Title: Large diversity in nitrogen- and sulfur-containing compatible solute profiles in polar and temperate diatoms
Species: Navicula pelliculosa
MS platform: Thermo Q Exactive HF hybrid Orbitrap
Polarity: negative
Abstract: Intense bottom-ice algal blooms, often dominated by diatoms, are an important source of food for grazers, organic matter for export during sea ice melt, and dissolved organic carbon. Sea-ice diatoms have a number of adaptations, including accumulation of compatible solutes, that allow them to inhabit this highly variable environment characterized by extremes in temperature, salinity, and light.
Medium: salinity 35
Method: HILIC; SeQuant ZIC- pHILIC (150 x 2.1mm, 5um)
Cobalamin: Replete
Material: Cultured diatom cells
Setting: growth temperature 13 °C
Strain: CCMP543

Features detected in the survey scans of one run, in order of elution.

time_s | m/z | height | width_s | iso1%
463 | 221.958 | 6.9e4 | 4 | -
463 | 283.638 | 4.9e4 | 6 | -
464 | 61.001 | 6.4e5 | 12 | -
464 | 60.982 | 5.3e5 | 5 | -
464 | 330.919 | 2.2e5 | 30 | -
464 | 232.925 | 1.6e5 | 49 | -
465 | 170.996 | 8.1e4 | 10 | -
465 | 131.083 | 7.6e4 | 12 | -
465 | 227.202 | 6.0e4 | 16 | -
466 | 60.983 | 5.7e5 | 13 | -
466 | 114.935 | 2.6e5 | 30 | -
466 | 210.931 | 2.3e5 | 33 | -
466 | 169.098 | 1.4e5 | 40 | -
466 | 61.036 | 1.3e5 | 20 | -
467 | 170.833 | 1.1e5 | 53 | -
468 | 141.001 | 8.4e4 | 35 | -
468 | 257.940 | 8.1e4 | 8 | -
468 | 154.087 | 8.1e4 | 5 | -
470 | 136.862 | 2.3e5 | 120 | -
470 | 286.912 | 2.1e5 | 51 | -
470 | 65.997 | 1.2e5 | 6 | -
470 | 148.952 | 7.4e4 | 11 | -
470 | 206.163 | 4.8e4 | 6 | -
471 | 172.957 | 8.3e4 | 10 | -
474 | 76.969 | 4.8e5 | 47 | -
474 | 71.013 | 1.1e5 | 58 | -
474 | 168.836 | 8.0e4 | 20 | -
474 | 215.129 | 7.8e4 | 15 | -
474 | 172.830 | 4.4e4 | 7 | -
475 | 227.461 | 9.0e4 | 31 | -
475 | 180.859 | 6.4e4 | 17 | -
476 | 134.864 | 4.9e5 | 131 | -
476 | 93.020 | 7.2e4 | 11 | -
476 | 227.202 | 6.6e4 | 18 | -
476 | 178.054 | 6.3e4 | 50 | -
476 | 314.906 | 5.4e4 | 6 | -
477 | 100.003 | 5.9e4 | 18 | -
477 | 154.947 | 4.0e4 | 7 | -
478 | 60.957 | 1.3e5 | 23 | -
478 | 118.040 | 1.1e5 | 12 | -
